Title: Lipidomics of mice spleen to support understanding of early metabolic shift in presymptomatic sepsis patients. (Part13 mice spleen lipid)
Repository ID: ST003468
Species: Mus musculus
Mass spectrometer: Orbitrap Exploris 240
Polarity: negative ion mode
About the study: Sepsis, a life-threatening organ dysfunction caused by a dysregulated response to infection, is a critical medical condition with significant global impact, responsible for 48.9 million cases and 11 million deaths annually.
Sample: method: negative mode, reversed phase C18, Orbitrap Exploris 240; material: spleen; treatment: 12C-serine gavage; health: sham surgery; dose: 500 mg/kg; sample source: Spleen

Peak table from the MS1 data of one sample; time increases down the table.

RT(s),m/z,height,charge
214,210.950,4.7e5,-
214,695.130,4.2e5,1
214,489.111,4.1e5,1
214,714.055,3.2e5,1
215,689.974,1.0e6,1
215,700.002,8.7e5,1
215,744.047,6.8e5,1
215,736.018,5.0e5,1
215,693.969,3.7e5,1
215,710.031,2.7e5,1
215,653.080,2.4e5,1
215,754.077,2.1e5,-
215,681.942,2.1e5,1
215,727.122,4.9e5,-
215,935.106,2.9e5,1
215,773.107,2.4e5,1
217,621.111,1.6e6,1
217,630.007,7.0e5,1
217,640.036,6.0e5,1
219,785.089,6.1e5,-
219,804.014,5.0e5,1
219,787.088,3.3e5,1
219,221.842,3.1e5,-
219,793.985,2.6e5,1
219,205.840,2.7e5,-
220,219.845,4.7e5,-
220,207.837,3.1e5,-
220,341.049,2.2e5,-
221,221.025,2.1e5,-
223,867.127,4.7e5,-
223,831.095,3.3e5,-
223,521.082,2.1e6,1
223,611.132,7.4e5,-
223,579.070,6.6e5,-
223,373.045,6.4e5,-
224,1461.236,1.7e6,1
224,763.157,9.4e5,-
224,783.097,8.1e5,-
224,733.065,8.0e5,-
224,812.102,6.5e5,-
224,831.046,6.1e5,-
225,731.066,1.5e6,-
225,433.102,1.2e6,-
225,317.072,1.2e6,-
225,849.123,9.9e5,-
225,431.104,9.8e5,-
225,827.061,8.6e5,-
225,765.154,8.5e5,1
225,870.047,7.6e5,-
225,868.132,5.3e5,-
225,299.044,2.1e6,-
225,754.177,1.8e6,-
225,709.169,1.7e6,1
225,203.074,1.4e6,-
225,764.156,1.0e6,-
225,201.071,7.8e5,-
225,773.185,7.5e5,-
225,829.056,7.0e5,-
225,857.057,6.7e5,-
225,311.169,6.6e5,-
225,823.062,5.7e5,-
225,841.173,5.6e5,-
225,821.115,4.8e5,-
225,897.082,4.2e5,-
226,746.167,1.4e6,1
226,846.011,9.6e5,1
226,446.085,9.2e5,-
226,315.058,8.1e5,-
226,655.068,7.2e5,-
226,843.057,6.8e5,-
226,826.063,6.4e5,-
227,445.084,1.6e6,-
227,391.092,8.1e5,-
227,745.118,7.1e5,1
227,828.096,1.9e6,1
227,565.109,1.1e6,-
227,844.014,6.5e5,-
227,443.247,4.3e5,-
227,813.102,3.9e5,-
228,851.123,3.3e5,-
228,645.130,1.5e6,1
228,715.126,1.4e6,1
228,868.049,4.5e5,-
228,878.076,2.9e5,-
228,1346.243,2.9e5,1
228,297.153,2.2e5,-
229,727.122,7.2e5,1
229,754.076,5.9e5,-
229,833.041,3.8e5,-
229,756.076,2.8e5,-
229,1349.243,2.4e5,-
230,726.123,8.6e5,-
230,744.047,6.5e5,1
230,734.018,4.1e5,1
230,872.044,2.2e5,-
232,834.043,2.7e5,1
233,784.068,2.2e6,1
233,744.135,2.5e5,-
233,793.986,2.3e5,1
234,748.146,1.4e6,1
